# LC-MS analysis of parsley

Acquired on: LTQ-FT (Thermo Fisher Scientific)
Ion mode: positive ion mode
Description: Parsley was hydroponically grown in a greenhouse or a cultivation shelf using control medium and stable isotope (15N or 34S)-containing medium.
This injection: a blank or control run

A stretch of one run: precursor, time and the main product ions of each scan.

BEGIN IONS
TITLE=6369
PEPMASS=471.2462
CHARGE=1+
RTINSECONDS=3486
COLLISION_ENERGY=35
217.8468 83
411.3675 14
413.2884 23
415.3867 25
425.1486 50
429.5011 21
430.1836 100
447.2321 24
452.4872 19
453.2576 42
END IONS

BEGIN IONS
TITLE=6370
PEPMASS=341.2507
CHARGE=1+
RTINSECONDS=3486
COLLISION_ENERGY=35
256.1564 1
283.2948 1
299.2258 1
301.9449 4
307.3118 4
322.0992 1
325.3492 100
333.4087 2
334.3428 2
END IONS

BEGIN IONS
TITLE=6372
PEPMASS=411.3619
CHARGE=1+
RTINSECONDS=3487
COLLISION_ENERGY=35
157.1016 5
197.1355 5
255.2486 4
256.9466 4
269.2942 6
313.1240 6
327.2613 5
370.3391 22
380.8739 6
393.4789 100
END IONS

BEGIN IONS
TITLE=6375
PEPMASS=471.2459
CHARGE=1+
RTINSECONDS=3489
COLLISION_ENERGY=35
176.8052 28
214.9242 10
217.9534 70
247.8861 13
309.1119 9
415.6790 10
421.7207 16
430.0229 100
452.5116 29
453.3953 56
END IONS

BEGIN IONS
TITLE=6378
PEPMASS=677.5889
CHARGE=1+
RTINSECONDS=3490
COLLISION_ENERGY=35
310.9706 29
368.9732 56
453.4443 37
574.4747 26
581.7783 31
646.5229 58
649.1633 29
654.0899 100
658.8667 31
END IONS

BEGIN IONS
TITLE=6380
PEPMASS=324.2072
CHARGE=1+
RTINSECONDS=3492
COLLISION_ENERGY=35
212.1166 3
268.1647 100
END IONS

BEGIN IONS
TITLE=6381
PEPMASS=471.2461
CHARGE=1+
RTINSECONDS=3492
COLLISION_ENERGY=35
176.8124 8
217.9630 44
279.2171 8
281.2141 9
400.3158 8
425.5121 13
430.2382 100
447.4917 39
452.9593 34
464.7710 16
END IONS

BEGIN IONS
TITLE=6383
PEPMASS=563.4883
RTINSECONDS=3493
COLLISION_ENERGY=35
255.0767 74
312.1668 79
313.2032 100
371.2623 72
518.0073 52
522.4100 32
533.7795 32
534.9232 65
545.0923 49
546.2712 70
END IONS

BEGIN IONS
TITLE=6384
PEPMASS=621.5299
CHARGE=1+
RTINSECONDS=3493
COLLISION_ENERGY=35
313.2607 100
371.0209 19
435.3334 16
559.0306 21
579.5992 21
593.2260 43
600.8355 40
603.4418 21
604.3195 18
END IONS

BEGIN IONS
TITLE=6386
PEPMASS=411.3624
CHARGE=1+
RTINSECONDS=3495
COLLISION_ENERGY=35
157.0881 7
163.0999 7
185.1589 7
237.1248 6
271.0186 10
295.2810 9
323.3583 6
367.3684 7
370.4056 20
393.3433 100
END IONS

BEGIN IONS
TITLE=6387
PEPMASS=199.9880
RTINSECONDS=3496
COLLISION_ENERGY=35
84.0883 3
97.8576 4
100.9896 3
114.0823 2
121.9655 3
122.9875 2
125.0896 3
158.8345 100
182.2185 6
183.1556 5
END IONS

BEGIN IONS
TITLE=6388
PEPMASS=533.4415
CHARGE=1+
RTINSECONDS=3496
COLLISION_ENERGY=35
264.0844 29
333.2911 25
341.9540 27
421.2310 25
458.9989 52
475.2369 38
486.9949 43
511.0599 34
513.0031 29
515.4962 100
END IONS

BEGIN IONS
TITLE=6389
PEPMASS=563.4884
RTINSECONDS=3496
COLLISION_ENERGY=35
253.1348 17
254.8938 34
286.9859 13
312.8814 19
447.5151 23
536.9211 22
545.1381 100
END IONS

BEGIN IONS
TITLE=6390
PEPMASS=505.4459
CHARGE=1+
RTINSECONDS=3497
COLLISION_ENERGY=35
254.8291 27
282.2374 22
285.2935 28
313.2487 100
325.2054 42
371.1909 44
401.4356 22
474.2464 41
487.1985 19
503.9335 67
END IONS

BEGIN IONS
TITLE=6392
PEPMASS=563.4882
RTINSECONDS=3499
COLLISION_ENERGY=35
196.7669 31
254.9566 100
309.3705 39
313.1274 40
324.2851 38
371.1144 25
494.7445 22
518.1867 24
545.4054 86
554.2441 32
END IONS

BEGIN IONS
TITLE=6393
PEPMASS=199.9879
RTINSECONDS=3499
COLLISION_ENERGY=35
82.9768 2
83.9241 2
95.9996 3
115.0246 2
154.0221 2
158.8961 100
172.1351 4
176.8910 2
181.1695 4
182.2070 8
END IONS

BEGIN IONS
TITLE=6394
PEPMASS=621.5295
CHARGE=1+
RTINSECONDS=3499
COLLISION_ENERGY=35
215.1404 26
255.1305 54
290.8000 26
307.3821 26
313.1432 62
367.0225 27
370.1668 38
533.2582 31
585.5821 47
603.2581 100
END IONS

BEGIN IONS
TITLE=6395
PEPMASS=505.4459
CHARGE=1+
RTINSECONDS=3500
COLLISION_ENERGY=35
255.2503 45
281.1422 35
312.9940 25
458.8590 21
464.1048 20
482.4631 55
486.8729 71
487.5813 100
488.5034 25
494.4930 45
END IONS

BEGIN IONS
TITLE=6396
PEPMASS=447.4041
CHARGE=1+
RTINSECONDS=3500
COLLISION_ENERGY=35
255.2438 36
311.1054 38
313.2296 100
375.2751 35
405.7004 30
411.2415 68
411.8844 30
428.9025 55
429.5054 73
438.5239 30
END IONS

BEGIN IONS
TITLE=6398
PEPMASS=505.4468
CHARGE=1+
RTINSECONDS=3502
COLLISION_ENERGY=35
175.0858 51
255.2711 89
313.1381 98
405.3187 51
429.4626 43
459.5163 55
487.3517 100
488.8631 78
493.2088 66
496.7514 86
END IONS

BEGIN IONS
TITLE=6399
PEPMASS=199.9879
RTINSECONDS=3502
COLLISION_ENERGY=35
81.0147 4
83.0130 4
85.9010 2
97.0929 2
100.0923 1
139.0843 3
158.9440 100
172.0479 3
182.0692 4
183.1053 4
END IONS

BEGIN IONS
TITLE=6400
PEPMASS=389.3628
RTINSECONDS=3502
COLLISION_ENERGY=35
174.1381 18
193.0632 11
254.9875 74
256.8900 11
263.1493 11
313.1008 68
323.2017 15
347.2933 36
348.0937 41
371.3094 100
END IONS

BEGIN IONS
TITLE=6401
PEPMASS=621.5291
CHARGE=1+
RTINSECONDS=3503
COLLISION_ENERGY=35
313.2121 83
401.1115 93
440.8447 67
530.8352 72
547.4459 61
570.9356 61
591.3243 100
END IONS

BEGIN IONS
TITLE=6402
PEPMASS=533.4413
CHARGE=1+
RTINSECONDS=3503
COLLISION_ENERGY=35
231.1753 41
282.1718 100
445.7025 34
449.5328 37
473.8640 37
477.4112 70
490.1565 41
492.0199 37
514.8027 67
515.8786 63
END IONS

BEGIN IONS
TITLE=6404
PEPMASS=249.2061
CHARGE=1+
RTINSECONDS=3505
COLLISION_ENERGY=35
114.8555 30
116.9070 7
123.1576 3
172.9564 100
174.9047 12
203.1530 4
204.9833 3
208.0860 4
221.0481 2
231.1050 16
END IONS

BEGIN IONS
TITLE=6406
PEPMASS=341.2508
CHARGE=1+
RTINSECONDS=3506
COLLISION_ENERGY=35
121.0834 1
135.1263 2
160.9619 1
211.1927 1
267.1085 2
283.3388 2
300.0441 2
320.2495 3
323.3484 100
324.1795 3
END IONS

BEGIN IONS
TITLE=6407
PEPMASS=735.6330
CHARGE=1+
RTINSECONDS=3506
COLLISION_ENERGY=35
576.3575 38
657.6381 60
660.2287 23
675.2959 32
690.6480 38
696.0279 100
717.4261 63
END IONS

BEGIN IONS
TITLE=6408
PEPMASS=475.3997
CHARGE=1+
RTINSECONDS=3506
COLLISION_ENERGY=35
207.1304 15
267.2875 21
317.0391 21
325.3092 32
411.1740 17
412.3972 14
428.8749 47
457.5219 100
466.3250 25
END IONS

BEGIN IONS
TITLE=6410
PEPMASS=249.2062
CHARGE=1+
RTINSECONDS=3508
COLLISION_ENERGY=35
114.9402 33
116.9606 11
136.9818 4
172.9729 100
174.9399 7
193.1066 4
203.2034 5
207.0822 3
208.0005 4
231.1443 21
END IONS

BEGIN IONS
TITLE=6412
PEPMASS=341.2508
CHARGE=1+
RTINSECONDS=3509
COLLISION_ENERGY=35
135.1414 15
148.9760 11
234.9568 8
247.2362 20
283.1346 13
295.1628 12
313.3867 28
319.7982 10
322.8007 100
332.2826 9
END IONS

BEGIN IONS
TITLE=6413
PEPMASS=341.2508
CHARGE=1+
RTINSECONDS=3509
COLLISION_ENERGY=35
297.2216 4
302.1408 4
307.3441 3
312.9880 1
325.4042 100
334.1644 2
END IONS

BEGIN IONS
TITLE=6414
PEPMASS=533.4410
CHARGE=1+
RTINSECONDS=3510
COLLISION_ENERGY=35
282.2610 31
368.9388 31
371.2933 27
484.0944 36
505.3029 100
515.2436 31
515.8790 36
517.0884 42
END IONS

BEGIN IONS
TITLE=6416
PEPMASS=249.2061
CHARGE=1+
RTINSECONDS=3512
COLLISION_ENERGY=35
100.9899 6
114.8914 36
116.9374 8
172.9875 100
175.0144 5
203.2234 6
207.0791 4
208.0081 5
221.1801 4
231.0898 24
END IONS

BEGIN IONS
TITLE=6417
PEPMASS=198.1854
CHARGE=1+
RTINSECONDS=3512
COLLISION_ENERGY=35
68.9346 52
81.0049 54
82.9689 100
94.9386 41
96.9275 91
106.9706 73
111.0060 35
114.0151 29
121.0660 69
180.1796 40
END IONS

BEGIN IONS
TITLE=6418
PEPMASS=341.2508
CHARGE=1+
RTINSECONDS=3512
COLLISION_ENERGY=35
148.9647 5
161.0419 2
162.9559 2
169.1586 2
221.8593 2
247.2070 4
285.7588 2
296.2773 2
305.2159 4
323.2880 100
END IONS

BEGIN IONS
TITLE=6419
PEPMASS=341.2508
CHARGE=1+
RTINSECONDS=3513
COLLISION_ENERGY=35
109.0886 1
134.9192 1
247.0947 2
298.8430 2
301.9253 4
314.3549 39
315.3934 11
319.7148 3
325.2916 100
325.9653 2
END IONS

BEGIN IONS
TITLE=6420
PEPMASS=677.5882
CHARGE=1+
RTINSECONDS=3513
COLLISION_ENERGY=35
310.7974 100
373.1518 49
407.8107 36
430.4672 40
445.2931 49
630.9442 48
633.4918 49
668.7562 58
END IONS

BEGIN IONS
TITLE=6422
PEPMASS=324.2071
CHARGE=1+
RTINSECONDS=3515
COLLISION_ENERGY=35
212.1558 4
268.1517 100
END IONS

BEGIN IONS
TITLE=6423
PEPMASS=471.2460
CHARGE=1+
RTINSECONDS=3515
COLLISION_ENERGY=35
173.1659 10
176.8588 16
217.9328 65
407.2520 10
408.2472 7
429.0733 6
430.1850 100
448.2384 12
453.3119 26
453.9891 8
END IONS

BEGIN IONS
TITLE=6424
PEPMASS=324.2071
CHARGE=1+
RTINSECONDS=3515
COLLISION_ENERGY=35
212.0872 5
213.1195 2
268.1201 100
269.2264 44
272.2844 1
273.3393 1
290.2938 4
307.1681 9
308.1360 3
END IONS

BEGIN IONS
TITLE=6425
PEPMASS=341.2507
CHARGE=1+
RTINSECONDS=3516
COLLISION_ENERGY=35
213.0526 1
269.2139 1
287.7892 1
302.0816 8
306.8819 2
323.8419 2
324.6748 38
325.2995 100
END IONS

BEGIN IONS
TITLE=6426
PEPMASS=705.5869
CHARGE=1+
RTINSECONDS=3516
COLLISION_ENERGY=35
494.9278 56
543.1943 51
662.5240 60
673.7322 75
687.9271 100
692.5458 65
696.6614 75
END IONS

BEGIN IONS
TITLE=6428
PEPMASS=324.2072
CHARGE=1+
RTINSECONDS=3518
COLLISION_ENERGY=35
212.0815 3
268.1122 100
END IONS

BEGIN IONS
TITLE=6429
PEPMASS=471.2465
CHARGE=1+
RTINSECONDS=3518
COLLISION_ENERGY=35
176.9928 8
217.8862 56
407.1630 8
410.1717 6
413.1969 5
425.1053 10
427.3577 6
430.1481 100
447.4667 6
453.2883 23
END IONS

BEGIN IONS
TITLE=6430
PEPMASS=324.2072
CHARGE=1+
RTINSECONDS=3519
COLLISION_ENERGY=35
212.1775 5
268.1368 100
269.2317 55
272.2311 2
273.2138 2
283.8347 1
289.7327 2
290.3488 6
307.2682 8
308.2707 3
END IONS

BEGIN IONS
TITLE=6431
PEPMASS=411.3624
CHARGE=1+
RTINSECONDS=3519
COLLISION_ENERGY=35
157.0565 15
189.2425 7
201.1945 7
211.1604 10
367.0424 6
370.2986 26
375.0561 7
383.4163 14
391.1284 7
393.4174 100
END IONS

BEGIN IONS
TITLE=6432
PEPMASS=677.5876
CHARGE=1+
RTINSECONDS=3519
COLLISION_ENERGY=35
310.8968 35
379.6555 39
387.0049 33
432.2463 60
587.6379 100
605.2388 81
618.9951 38
631.3873 42
662.1688 66
668.4850 66
END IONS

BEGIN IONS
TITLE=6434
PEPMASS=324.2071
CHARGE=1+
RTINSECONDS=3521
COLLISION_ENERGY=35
212.1531 3
268.1656 100
306.1260 1
END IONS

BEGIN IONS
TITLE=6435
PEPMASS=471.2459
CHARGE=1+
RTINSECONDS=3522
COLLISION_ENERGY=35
176.8700 22
217.9700 90
307.2903 20
409.7295 11
413.2862 17
430.1320 100
447.8717 16
450.0656 9
453.3664 25
456.3232 11
END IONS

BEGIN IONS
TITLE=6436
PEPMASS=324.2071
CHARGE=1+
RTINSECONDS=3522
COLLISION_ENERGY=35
212.1433 3
213.0825 1
268.1594 100
269.1417 43
273.2852 1
290.2639 5
307.1993 8
END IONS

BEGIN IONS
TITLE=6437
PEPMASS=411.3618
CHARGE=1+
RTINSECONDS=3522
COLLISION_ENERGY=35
147.1525 8
157.2039 9
175.1184 10
185.1687 6
225.0432 10
239.1245 14
252.9934 6
271.0798 7
370.3746 35
393.3337 100
END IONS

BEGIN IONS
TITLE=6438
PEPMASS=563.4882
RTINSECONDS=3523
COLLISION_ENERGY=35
196.8727 30
255.1512 43
313.2129 43
517.0491 20
518.4255 20
521.9510 19
532.3784 35
536.5400 29
539.9905 19
545.0917 100
END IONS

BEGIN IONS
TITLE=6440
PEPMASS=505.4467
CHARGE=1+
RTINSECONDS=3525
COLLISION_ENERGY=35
255.0366 81
305.2904 36
306.9971 32
313.2708 100
370.8965 25
431.2271 29
438.4223 38
455.3424 38
487.2676 46
488.2088 46
END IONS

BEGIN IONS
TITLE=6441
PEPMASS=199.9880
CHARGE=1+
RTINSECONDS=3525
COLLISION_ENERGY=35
82.8746 2
84.1175 3
84.9420 12
97.9776 4
122.0554 3
147.0633 13
158.9295 100
165.0807 17
182.0423 22
183.1331 50
END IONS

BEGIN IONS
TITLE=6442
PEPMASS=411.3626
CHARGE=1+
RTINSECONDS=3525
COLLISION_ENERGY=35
142.1076 8
185.1201 7
275.1842 11
353.3200 10
365.2399 8
370.0505 14
370.7320 13
393.3827 100
394.3121 18
402.4851 14
END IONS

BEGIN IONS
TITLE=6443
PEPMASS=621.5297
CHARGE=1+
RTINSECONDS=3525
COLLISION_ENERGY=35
264.7872 57
350.3318 64
355.7036 53
371.3524 29
507.2958 47
523.1355 29
562.7374 33
580.0382 90
583.9105 100
603.7188 50
END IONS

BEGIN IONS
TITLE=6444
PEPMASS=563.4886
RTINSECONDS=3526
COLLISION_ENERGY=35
313.2247 100
326.1767 15
339.1536 18
490.2504 12
503.5264 11
505.4249 17
521.6758 12
536.4455 14
545.2999 46
546.3815 22
END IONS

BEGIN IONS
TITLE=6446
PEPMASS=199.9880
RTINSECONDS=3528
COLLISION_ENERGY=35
81.0191 3
84.9860 7
97.8873 3
108.0383 3
125.1422 2
147.0120 8
158.8993 100
165.0748 21
182.1924 31
183.1499 62
END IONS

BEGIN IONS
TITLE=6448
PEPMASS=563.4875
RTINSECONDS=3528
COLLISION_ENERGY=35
254.8651 53
312.9710 100
342.9277 18
360.3578 19
365.1383 19
370.1588 77
535.6082 46
543.1368 36
545.2549 67
547.2149 26
END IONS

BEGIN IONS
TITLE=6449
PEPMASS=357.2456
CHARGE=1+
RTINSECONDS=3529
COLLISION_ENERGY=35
187.0046 3
245.1750 5
295.2601 4
311.1435 4
312.1802 2
314.6929 2
315.8417 17
321.2987 11
328.9596 2
339.3007 100
END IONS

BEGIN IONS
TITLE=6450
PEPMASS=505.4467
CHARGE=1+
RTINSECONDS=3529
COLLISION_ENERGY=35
228.1685 33
313.1498 100
358.3576 47
365.0902 53
370.8460 35
433.3177 60
463.8586 35
469.2922 50
487.4843 81
497.8406 37
END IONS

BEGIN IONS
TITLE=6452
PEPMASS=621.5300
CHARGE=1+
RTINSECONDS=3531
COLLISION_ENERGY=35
348.9177 57
367.2574 45
523.3515 45
571.3365 77
577.4128 80
579.6009 53
590.0224 49
595.5123 61
603.0718 53
603.7244 100
END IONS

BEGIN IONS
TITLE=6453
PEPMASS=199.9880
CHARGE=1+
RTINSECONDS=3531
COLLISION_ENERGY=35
80.9354 4
82.9724 4
83.8744 4
84.9518 9
98.0437 3
147.0899 17
158.9246 100
165.1230 27
182.0025 33
183.1012 77
END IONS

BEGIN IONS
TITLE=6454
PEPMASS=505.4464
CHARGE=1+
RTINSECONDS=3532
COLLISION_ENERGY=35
289.2850 36
310.0693 44
312.9637 99
391.0981 53
393.6658 36
407.1504 47
463.9118 39
486.4550 100
487.2082 47
488.7656 39
END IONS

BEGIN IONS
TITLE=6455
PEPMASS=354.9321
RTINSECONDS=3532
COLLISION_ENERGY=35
286.2836 7
295.3572 5
313.3439 88
313.9843 100
318.1970 5
327.3213 52
331.1162 36
332.0662 9
336.2692 62
337.3520 90
END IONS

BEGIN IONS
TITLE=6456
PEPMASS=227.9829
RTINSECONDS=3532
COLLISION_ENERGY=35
94.9630 3
143.9528 3
155.9725 3
169.0907 4
186.9128 100
193.0508 4
200.1774 3
207.0171 8
209.2089 16
210.1707 9
END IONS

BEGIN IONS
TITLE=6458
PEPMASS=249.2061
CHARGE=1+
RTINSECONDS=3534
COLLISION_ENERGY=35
100.9563 3
114.9548 38
116.9667 11
172.9728 100
174.8720 8
203.1043 4
204.9464 3
221.2332 3
228.8281 3
231.0420 16
END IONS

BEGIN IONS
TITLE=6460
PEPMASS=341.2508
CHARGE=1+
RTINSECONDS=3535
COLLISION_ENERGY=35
120.9170 3
135.0939 2
146.9061 4
175.1971 2
213.1613 3
283.2669 2
295.2442 4
305.3195 2
312.7308 7
323.1931 100
END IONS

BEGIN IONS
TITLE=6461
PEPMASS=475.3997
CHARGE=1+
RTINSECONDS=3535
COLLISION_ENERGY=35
325.4035 54
341.2404 51
380.6749 33
415.5114 100
428.9123 58
432.2231 57
447.4903 51
457.4825 84
466.0674 41
END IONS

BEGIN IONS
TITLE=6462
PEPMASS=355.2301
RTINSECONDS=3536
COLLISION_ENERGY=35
255.0837 2
256.2584 2
294.7714 6
309.2266 4
313.8007 100
326.3784 90
330.9094 8
331.8113 15
334.7754 2
337.1201 78
END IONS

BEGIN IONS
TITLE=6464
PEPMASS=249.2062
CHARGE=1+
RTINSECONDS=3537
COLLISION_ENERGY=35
100.9215 4
114.8925 37
116.8894 16
172.9159 100
175.1047 10
193.1936 4
203.0637 5
206.9594 3
207.7879 5
231.1074 18
END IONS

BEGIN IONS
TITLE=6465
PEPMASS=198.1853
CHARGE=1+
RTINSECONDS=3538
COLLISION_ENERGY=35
68.9597 50
80.9321 31
82.9352 100
92.9830 28
95.0087 45
96.9592 88
99.9777 32
106.9814 45
110.9953 36
121.0449 34
END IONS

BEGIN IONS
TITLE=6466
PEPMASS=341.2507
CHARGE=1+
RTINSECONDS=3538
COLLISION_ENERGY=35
109.0411 4
120.9693 4
146.9956 2
149.1961 2
171.0490 3
227.1689 2
295.2519 5
322.6869 6
323.3673 100
324.3626 5
END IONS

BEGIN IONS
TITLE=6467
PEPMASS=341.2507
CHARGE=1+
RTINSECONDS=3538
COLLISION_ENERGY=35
256.0731 2
297.3326 2
301.8114 5
325.3781 100
END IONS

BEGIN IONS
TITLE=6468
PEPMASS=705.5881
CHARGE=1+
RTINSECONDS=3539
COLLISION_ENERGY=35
423.2065 48
491.9729 54
595.9059 37
598.0587 83
608.6806 48
646.3514 66
661.7465 100
677.6064 71
686.9744 83
END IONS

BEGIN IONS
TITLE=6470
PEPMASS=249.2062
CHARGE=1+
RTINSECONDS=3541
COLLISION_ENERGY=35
100.9100 4
114.9252 30
116.9390 8
173.0302 100
175.0650 10
191.1095 3
193.0930 3
221.2150 3
230.9359 13
232.0329 4
END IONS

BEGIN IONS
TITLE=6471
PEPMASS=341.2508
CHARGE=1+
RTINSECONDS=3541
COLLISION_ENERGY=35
120.9449 3
135.0761 3
173.2079 3
247.2427 5
295.0596 4
299.0710 3
305.1154 4
312.2418 9
313.3223 3
323.2523 100
END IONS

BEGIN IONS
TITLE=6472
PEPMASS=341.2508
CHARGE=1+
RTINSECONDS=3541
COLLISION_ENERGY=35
247.8249 1
289.2401 1
297.3084 2
301.9722 4
307.2977 7
315.3169 9
319.7302 3
322.7172 2
325.3207 100
326.3441 2
END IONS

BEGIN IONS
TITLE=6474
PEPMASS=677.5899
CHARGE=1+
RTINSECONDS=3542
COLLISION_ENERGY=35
311.0547 37
369.1292 75
426.8615 62
463.9445 34
471.2498 47
563.3126 37
649.0172 37
655.6293 63
659.1812 100
663.7883 40
END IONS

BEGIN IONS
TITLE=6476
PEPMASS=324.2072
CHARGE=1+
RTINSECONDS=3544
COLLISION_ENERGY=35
212.1057 3
268.1571 100
END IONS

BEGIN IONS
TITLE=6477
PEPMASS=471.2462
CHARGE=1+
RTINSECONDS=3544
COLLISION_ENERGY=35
218.0383 38
239.1859 5
324.2864 6
373.1582 6
430.2027 100
433.4097 6
443.4501 7
447.4462 31
453.3090 33
462.5528 11
END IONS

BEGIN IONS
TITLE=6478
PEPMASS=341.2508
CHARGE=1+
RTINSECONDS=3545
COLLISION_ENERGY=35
211.1860 1
297.1754 2
301.9426 2
307.3722 2
325.3538 100
END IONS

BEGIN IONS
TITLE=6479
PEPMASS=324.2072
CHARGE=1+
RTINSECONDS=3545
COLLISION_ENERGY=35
212.1156 4
213.1592 1
268.1722 100
269.1564 49
306.6992 1
307.3360 6
END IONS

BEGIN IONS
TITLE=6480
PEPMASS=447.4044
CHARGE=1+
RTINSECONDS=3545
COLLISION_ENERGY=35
195.2214 18
271.1934 22
313.0691 25
385.1553 20
389.4130 13
401.3282 15
411.1043 21
412.1892 14
429.2758 100
431.0563 23
END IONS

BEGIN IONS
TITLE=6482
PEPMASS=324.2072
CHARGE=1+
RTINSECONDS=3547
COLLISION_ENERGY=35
212.1237 3
268.1306 100
END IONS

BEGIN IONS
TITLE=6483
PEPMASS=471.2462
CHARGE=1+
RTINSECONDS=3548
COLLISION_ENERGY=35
218.0208 27
373.8553 3
388.4417 7
424.5179 5
425.5109 5
430.2402 100
447.8758 9
453.1028 36
454.3163 5
462.2804 6
END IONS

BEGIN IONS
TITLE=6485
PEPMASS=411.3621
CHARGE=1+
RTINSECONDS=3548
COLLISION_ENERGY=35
199.2447 9
227.1609 11
239.2841 13
313.1831 6
323.3199 9
353.2592 13
383.4527 11
391.2168 12
393.3615 100
402.4554 7
END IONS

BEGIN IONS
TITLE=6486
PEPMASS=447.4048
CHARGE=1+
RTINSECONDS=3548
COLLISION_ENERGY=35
229.2132 11
311.2553 9
369.7400 6
375.3694 7
389.4159 11
400.3742 8
401.4378 34
402.3436 19
425.8513 9
429.4168 100
END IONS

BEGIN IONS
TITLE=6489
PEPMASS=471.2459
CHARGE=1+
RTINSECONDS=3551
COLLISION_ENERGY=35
217.9765 59
275.9229 13
329.3522 7
355.0538 12
408.0458 15
425.0206 19
430.2234 100
447.6617 16
448.4103 8
453.2132 31
END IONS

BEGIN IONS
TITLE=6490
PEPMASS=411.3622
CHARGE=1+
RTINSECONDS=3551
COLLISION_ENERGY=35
149.0755 7
175.1420 5
199.2075 12
213.0289 8
225.1668 7
275.2363 5
301.1681 6
370.3237 16
383.0532 8
393.4207 100
END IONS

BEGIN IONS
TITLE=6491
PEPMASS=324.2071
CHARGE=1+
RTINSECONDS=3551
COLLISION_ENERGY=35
212.0882 3
213.1005 1
268.1306 100
269.2579 40
307.1905 6
END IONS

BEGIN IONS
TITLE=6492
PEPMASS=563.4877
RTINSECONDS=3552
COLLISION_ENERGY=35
251.0998 15
254.2929 19
313.3147 34
324.3677 22
503.5363 14
517.0609 13
522.7665 13
535.2277 47
545.5324 100
549.0662 13
END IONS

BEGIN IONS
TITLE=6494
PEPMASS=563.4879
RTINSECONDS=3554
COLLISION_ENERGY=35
255.1697 23
312.3434 13
313.2893 59
464.0705 19
486.4413 18
517.1860 11
522.0895 16
545.3423 100
546.3583 34
550.8979 51
END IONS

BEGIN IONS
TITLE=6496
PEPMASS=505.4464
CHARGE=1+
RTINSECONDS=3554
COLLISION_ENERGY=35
175.0540 19
254.8063 17
286.9608 12
313.1446 54
370.2527 11
420.3433 12
454.9710 15
464.3728 42
487.2184 100
488.3269 14
END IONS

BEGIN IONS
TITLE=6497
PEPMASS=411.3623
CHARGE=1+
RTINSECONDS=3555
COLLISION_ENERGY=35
128.0347 10
130.9868 16
161.0316 10
231.1584 10
277.2218 11
313.3515 12
370.2741 37
375.3916 12
393.4563 100
396.0976 11
END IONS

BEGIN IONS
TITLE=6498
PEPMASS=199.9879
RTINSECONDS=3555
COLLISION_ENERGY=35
83.0798 3
84.8722 4
98.1115 2
115.1128 2
146.9891 7
158.9563 100
165.0448 6
176.7885 3
181.0571 3
183.1633 35
END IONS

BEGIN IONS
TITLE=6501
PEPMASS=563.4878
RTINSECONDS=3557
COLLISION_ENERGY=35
254.8790 70
313.2809 100
371.1658 75
457.1307 45
506.3825 43
517.4428 93
521.8018 32
535.2495 54
545.2372 59
555.3494 38
END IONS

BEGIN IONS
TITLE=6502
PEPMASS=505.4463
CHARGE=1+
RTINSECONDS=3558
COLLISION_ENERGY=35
313.3423 63
320.0501 21
361.3979 25
412.4778 22
441.2397 30
458.9173 37
464.4283 59
468.1054 65
486.9405 69
488.0721 100
END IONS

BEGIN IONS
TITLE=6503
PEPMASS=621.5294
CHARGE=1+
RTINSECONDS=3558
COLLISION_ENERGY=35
313.1431 54
371.2766 57
519.8373 36
557.0032 65
561.7365 33
590.1057 61
593.3211 100
602.4120 57
604.2235 40
END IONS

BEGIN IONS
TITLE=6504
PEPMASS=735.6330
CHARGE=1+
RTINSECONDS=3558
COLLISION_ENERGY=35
375.5638 94
579.0936 100
END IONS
